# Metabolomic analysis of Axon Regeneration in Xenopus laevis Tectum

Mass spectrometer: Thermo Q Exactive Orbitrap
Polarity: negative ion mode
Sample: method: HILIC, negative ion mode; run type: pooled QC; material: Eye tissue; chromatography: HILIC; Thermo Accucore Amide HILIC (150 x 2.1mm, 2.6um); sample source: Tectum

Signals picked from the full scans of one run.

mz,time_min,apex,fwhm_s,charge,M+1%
172.0908,5.14,1.5e5,3,-,-
172.0913,5.14,1.4e5,7,-,-
102.9556,5.14,1.4e5,5,-,-
236.0959,5.14,1.4e5,4,-,-
189.8575,5.14,1.3e5,13,-,-
155.8733,5.14,1.3e5,4,-,-
250.1118,5.14,1.3e5,5,-,-
260.1407,5.14,1.3e5,4,-,-
156.0559,5.14,1.2e5,5,-,-
265.8512,5.14,1.1e5,5,-,-
287.0845,5.14,1.0e5,5,-,-
125.8992,5.14,9.4e4,5,-,-
182.8961,5.14,8.0e4,15,-,-
125.8981,5.14,7.6e4,5,-,-
174.8642,5.14,6.7e4,9,-,-
104.9527,5.14,5.2e4,4,-,-
135.9700,5.14,4.7e4,6,-,-
92.9268,5.14,4.6e4,6,-,-
125.8720,5.14,4.6e4,7,-,-
383.1574,5.14,4.6e4,5,-,-
209.0613,5.14,4.5e4,6,-,-
180.9724,5.14,4.4e4,10,-,-
171.8704,5.14,4.3e4,5,-,-
224.0773,5.14,4.0e4,7,-,-
238.0930,5.14,3.7e4,5,-,-
420.6029,5.14,3.7e4,6,-,-
94.9239,5.14,3.4e4,5,-,-
328.1284,5.14,2.7e4,5,-,-
301.8635,5.14,2.4e4,6,-,-
114.9888,5.14,2.2e4,5,-,-
161.0712,5.14,2.2e4,9,-,-
199.7991,5.16,8.6e4,4,-,-
169.8733,5.16,5.2e4,6,-,-
254.1245,5.16,2.2e4,5,-,-
115.9196,5.23,1.1e4,6,-,-
108.9008,5.25,1.7e5,5,-,-
381.1607,5.25,1.6e5,4,-,-
102.9557,5.25,1.5e5,4,-,-
120.9268,5.25,1.4e5,5,-,-
148.0066,5.25,1.3e5,4,-,-
235.0837,5.25,1.3e5,4,-,-
222.0803,5.25,1.2e5,4,-,-
126.8800,5.25,1.2e5,4,-,-
250.1119,5.25,1.2e5,4,-,-
236.0960,5.25,1.1e5,4,-,-
187.8606,5.25,1.1e5,4,-,-
110.8979,5.25,1.0e5,5,-,-
174.8643,5.25,9.3e4,4,-,-
184.8860,5.25,8.9e4,4,-,-
260.1408,5.25,8.4e4,4,-,-
103.0138,5.25,8.2e4,5,-,-
232.1091,5.25,8.0e4,4,-,-
246.1249,5.25,7.4e4,5,-,-
204.9437,5.25,6.5e4,5,-,-
135.9700,5.25,6.3e4,5,-,-
209.0615,5.25,6.2e4,5,-,-
130.0500,5.25,6.2e4,4,-,-
383.1577,5.25,6.1e4,3,-,-
196.9466,5.25,5.7e4,5,-,-
140.9852,5.25,5.6e4,4,-,-
168.8748,5.25,5.5e4,5,-,-
121.0132,5.25,5.3e4,4,-,-
206.0126,5.25,4.9e4,5,-,-
92.9269,5.25,4.7e4,6,-,-
186.8831,5.25,4.2e4,4,-,-
182.0219,5.25,4.2e4,5,-,-
238.0930,5.25,3.9e4,6,-,-
252.1089,5.25,3.7e4,4,-,-
171.8704,5.25,3.3e4,4,-,-
224.0772,5.25,3.2e4,4,-,-
120.9278,5.25,3.1e4,5,-,-
391.1893,5.25,3.0e4,5,-,-
193.9263,5.25,2.0e4,6,-,-
259.9631,5.25,1.9e4,7,-,-
150.0665,5.25,1.8e4,6,-,-
99.0075,5.25,1.6e4,7,-,-
181.0809,5.25,1.6e4,6,-,-
137.0905,5.25,1.5e4,5,-,-
181.0362,5.25,1.5e4,4,-,-
178.8148,5.25,1.3e4,5,-,-
107.0224,5.25,1.2e4,6,-,-
115.0139,5.25,1.1e4,5,-,-
143.0342,5.25,9.8e3,4,-,-
274.8903,5.26,3.0e4,4,-,-
179.9021,5.26,2.7e4,5,-,-
327.0358,5.26,8.9e3,4,-,-
227.8942,5.30,4.9e3,6,-,-
311.1691,5.35,6.9e3,12,-,-
336.0781,5.35,4.7e3,5,-,-
232.1092,5.37,4.9e4,6,-,-
179.0556,5.37,4.8e4,4,-,-
246.1251,5.37,3.7e4,6,-,-
260.1409,5.37,3.6e4,6,-,-
172.1475,5.37,2.1e4,13,-,-
219.0906,5.37,1.3e4,7,-,-
183.0043,5.37,1.2e4,16,-,-
91.0149,5.37,1.1e4,9,-,-
288.8513,5.37,1.0e4,5,-,-
263.9578,5.37,9.5e3,14,-,-
233.9308,5.37,7.5e3,9,-,-
144.0294,5.37,7.0e3,4,-,-
192.9322,5.37,5.9e3,7,-,-
188.9713,5.37,5.2e3,10,-,-
203.9470,5.40,2.0e4,8,-,-
196.9468,5.42,1.8e5,3,-,-
206.0129,5.42,1.7e5,3,-,-
204.9440,5.42,1.7e5,4,-,-
244.0961,5.42,1.7e5,4,-,-
89.0234,5.42,1.7e5,4,-,-
146.9379,5.42,1.6e5,4,-,-
156.0562,5.42,1.6e5,3,-,-
202.8920,5.42,1.5e5,3,-,-
194.9151,5.42,1.5e5,5,-,-
186.8833,5.42,1.4e5,5,-,-
189.9313,5.42,1.4e5,4,-,-
157.8706,5.42,1.4e5,5,-,-
166.8328,5.42,1.3e5,4,-,-
282.0384,5.42,1.2e5,4,-,-
168.8751,5.42,1.2e5,4,-,-
272.0096,5.42,1.2e5,4,-,-
223.7989,5.42,1.2e5,5,1,26
221.8007,5.42,1.2e5,6,-,-
116.9276,5.42,1.2e5,4,-,-
103.0139,5.42,1.2e5,3,-,-
161.8419,5.42,1.1e5,4,-,-
212.9792,5.42,1.1e5,4,-,-
132.8696,5.42,1.0e5,8,-,-
209.0618,5.42,1.0e5,4,-,-
126.9351,5.42,9.7e4,4,-,-
162.9024,5.42,9.4e4,6,-,-
100.0030,5.42,9.4e4,3,-,-
179.9024,5.42,9.1e4,4,-,-
228.9943,5.42,9.0e4,4,-,-
171.8707,5.42,9.0e4,5,-,-
178.9039,5.42,8.9e4,5,-,-
169.8736,5.42,8.9e4,4,-,-
130.0502,5.42,8.9e4,4,-,-
159.8689,5.42,8.7e4,4,-,-
163.8389,5.42,8.5e4,7,-,-
68.9945,5.42,8.4e4,4,-,-
192.0512,5.42,8.4e4,4,-,-
321.2113,5.42,8.1e4,4,-,-
186.9179,5.42,8.0e4,5,-,-
264.1361,5.42,8.0e4,5,-,-
274.8906,5.42,7.7e4,4,-,-
114.0164,5.42,7.6e4,6,-,-
120.9280,5.42,7.5e4,4,-,-
75.0076,5.42,7.4e4,4,-,-
293.0498,5.42,7.4e4,4,-,-
140.9853,5.42,7.4e4,4,-,-
194.1032,5.42,7.2e4,4,-,-
162.9818,5.42,7.1e4,4,-,-
244.9857,5.42,7.1e4,6,-,-
188.9329,5.42,7.0e4,4,-,-
174.9555,5.42,6.8e4,7,-,-
254.1250,5.42,6.8e4,3,-,-
144.9911,5.42,6.8e4,4,-,-
138.0189,5.42,6.6e4,5,-,-
246.0931,5.42,6.0e4,4,-,-
181.8998,5.42,6.0e4,6,-,-
328.1285,5.42,5.8e4,4,-,-
184.0193,5.42,5.8e4,5,-,-
92.9270,5.42,5.7e4,7,-,-
142.9811,5.42,5.6e4,7,-,-
296.8830,5.42,5.4e4,5,-,-
192.8630,5.42,5.4e4,4,-,-
87.0076,5.42,5.4e4,6,-,-
263.0182,5.42,5.4e4,7,-,-
88.0029,5.42,5.4e4,4,-,-
196.9123,5.42,5.3e4,6,-,-
264.8617,5.42,5.3e4,5,-,-
231.9319,5.42,5.1e4,4,-,-
258.9165,5.42,4.9e4,5,-,-
105.9595,5.42,4.9e4,5,-,-
144.9767,5.42,4.9e4,7,-,-
71.0127,5.42,4.8e4,6,-,-
204.8891,5.42,4.7e4,5,-,-
98.0237,5.42,4.7e4,6,-,-
421.2276,5.42,4.6e4,4,-,-
275.0079,5.42,4.6e4,5,-,-
286.8543,5.42,4.5e4,5,-,-
345.1842,5.42,4.5e4,7,-,-
142.8960,5.42,4.3e4,5,-,-
287.1521,5.42,4.3e4,9,-,-
129.9750,5.42,4.2e4,5,-,-
280.9090,5.42,4.2e4,6,-,-
133.0399,5.42,4.0e4,8,-,-
205.8397,5.42,4.0e4,5,-,-
207.8368,5.42,3.8e4,5,-,-
270.8803,5.42,3.7e4,5,-,-
134.0464,5.42,3.7e4,6,-,-
130.8743,5.42,3.6e4,6,-,-
194.9885,5.42,3.6e4,4,-,-
297.9597,5.42,3.6e4,5,-,-
146.0452,5.42,3.5e4,5,-,-
231.0712,5.42,3.5e4,9,-,-
248.8875,5.42,3.5e4,5,-,-
254.1071,5.42,3.5e4,7,-,-
94.9240,5.42,3.4e4,5,-,-
245.9477,5.42,3.4e4,4,-,-
